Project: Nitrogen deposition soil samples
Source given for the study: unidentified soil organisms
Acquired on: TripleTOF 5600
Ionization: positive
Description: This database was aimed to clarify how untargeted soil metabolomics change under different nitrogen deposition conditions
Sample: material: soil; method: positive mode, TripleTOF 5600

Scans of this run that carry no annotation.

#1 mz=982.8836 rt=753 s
strong (>30%): 665.599 667.614 965.833 965.870
medium (5-30%): 384.326 386.340 401.344 401.362 403.373 663.579 664.559 682.599 683.626 947.857

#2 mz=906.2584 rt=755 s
strong (>30%): 355.071 429.089 906.256
medium (5-30%): 207.033 221.086 281.052 341.020
weak (<5%): 147.066 267.001 295.104 369.117 400.983 415.039 503.107

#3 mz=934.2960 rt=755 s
strong (>30%): 341.027 355.070 429.085 917.463 934.302
medium (5-30%): 46.073 221.085 281.048 299.065 415.046 906.283
weak (<5%): 149.039 173.083

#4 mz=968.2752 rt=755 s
strong (>30%): 80.051 401.352 667.606 668.610
medium (5-30%): 384.331 386.335 387.339 403.372 665.577 665.604 667.627 949.860 950.830 950.880

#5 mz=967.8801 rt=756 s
strong (>30%): 667.611 967.876
medium (5-30%): 384.324 386.340 401.353 403.370 665.589 949.875
weak (<5%): 80.052

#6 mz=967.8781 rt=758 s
strong (>30%): 667.610 967.874
medium (5-30%): 384.325 386.341 401.352 403.366 949.862

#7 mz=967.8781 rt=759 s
strong (>30%): 667.611 967.875
medium (5-30%): 384.325 386.341 401.353 403.367 949.865

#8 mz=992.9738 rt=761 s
strong (>30%): 647.641 947.906
medium (5-30%): 929.883 929.907
weak (<5%): 383.397 383.414 691.595

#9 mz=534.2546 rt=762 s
strong (>30%): 60.083 173.081 517.226
medium (5-30%): 155.074 190.128

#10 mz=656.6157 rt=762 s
strong (>30%): 282.283 384.330 638.597 656.611
medium (5-30%): 105.072 283.263 358.300 367.303 375.328 401.350 620.589 638.621 639.588 639.613

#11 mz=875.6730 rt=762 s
strong (>30%): 645.631 663.635 681.649
medium (5-30%): 195.036 381.381 681.689 875.662
weak (<5%): 100.114

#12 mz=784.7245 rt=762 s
strong (>30%): 386.335 403.373 667.601 667.625 685.604 784.719
medium (5-30%): 100.113 384.331 384.344 395.176 401.341 511.395 685.638 724.612

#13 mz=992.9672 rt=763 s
strong (>30%): 647.645 947.907
medium (5-30%): 381.377 929.858 929.908 947.853
weak (<5%): 364.362 366.375 383.387 929.884 947.980

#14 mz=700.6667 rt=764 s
strong (>30%): 384.326 401.352 665.596 683.618
medium (5-30%): 386.342 400.358
weak (<5%): 355.300 682.613

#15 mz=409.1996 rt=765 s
strong (>30%): 409.194
medium (5-30%): 105.073 107.052 133.066 134.069 181.083 182.091
weak (<5%): 80.050 108.057 122.067 136.082 147.078 150.027 166.096

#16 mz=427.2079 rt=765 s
strong (>30%): 427.207
medium (5-30%): 382.289 410.315
weak (<5%): 101.060 101.118 107.050 217.144 298.199 410.329

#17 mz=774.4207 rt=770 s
strong (>30%): 74.098 665.601 683.605 701.623
medium (5-30%): 384.328 385.319 401.349 401.369 667.606 685.618 693.622 693.653 697.633 774.427

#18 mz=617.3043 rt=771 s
strong (>30%): 617.311
medium (5-30%): 89.060 600.444
weak (<5%): 80.052 195.039 335.128 497.200

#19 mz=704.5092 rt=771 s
strong (>30%): 386.332 668.596 669.621
medium (5-30%): 385.327 387.337 388.350 402.356 403.354 641.575 666.612 667.607 686.618 687.621 704.515

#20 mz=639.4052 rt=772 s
strong (>30%): 621.626 639.407
medium (5-30%): 375.338 401.347 594.587
weak (<5%): 105.073 356.380

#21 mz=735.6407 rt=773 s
strong (>30%): 735.632
medium (5-30%): 664.575 682.591 700.625
weak (<5%): 373.337 384.319 384.344 399.330 664.620 700.567 700.642 718.626 718.650

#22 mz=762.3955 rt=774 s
strong (>30%): 667.605 703.622
medium (5-30%): 373.186 384.331 385.329 386.338 401.349 402.351 666.576 666.606 685.604 702.615 745.355 762.395

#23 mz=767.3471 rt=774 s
strong (>30%): 767.344
medium (5-30%): 395.179 578.518
weak (<5%): 102.129 369.148 384.327 395.205 595.271 646.634 666.687 707.591 709.603 749.524 750.506

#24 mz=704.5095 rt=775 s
strong (>30%): 668.598 669.618 687.632
medium (5-30%): 384.327 385.328 386.336 387.342 388.347 402.354 403.361 404.366 666.613 686.616 704.516

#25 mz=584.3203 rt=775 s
strong (>30%): 107.049 121.061 133.065 145.063 147.078 163.077 177.095 181.045 181.088 212.090 584.317
medium (5-30%): 301.280 567.255 567.457

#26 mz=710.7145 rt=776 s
strong (>30%): 647.622 647.650 665.658
medium (5-30%): 366.372 381.381 383.379 383.396 384.331 619.604 637.620 647.677 651.669 674.673
weak (<5%): 710.706

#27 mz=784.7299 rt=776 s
strong (>30%): 667.612
medium (5-30%): 100.113 297.274 384.324 384.342 386.341 401.350 403.367 685.624 724.623 784.736
weak (<5%): 122.096 383.398 724.603

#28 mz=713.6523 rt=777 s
strong (>30%): 695.649
medium (5-30%): 105.068 325.145 384.337 386.337 401.348 414.365 431.406
weak (<5%): 367.283 384.322 403.367 414.391

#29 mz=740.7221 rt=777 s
strong (>30%): 381.381 645.626 681.646
medium (5-30%): 364.361 551.489 663.616 663.643 681.609
weak (<5%): 646.632 649.660

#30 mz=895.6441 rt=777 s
strong (>30%): 195.036 381.386 665.602 701.610 895.637
medium (5-30%): 116.968 134.972 384.327 401.355 645.613 645.640 683.598 725.625 740.545
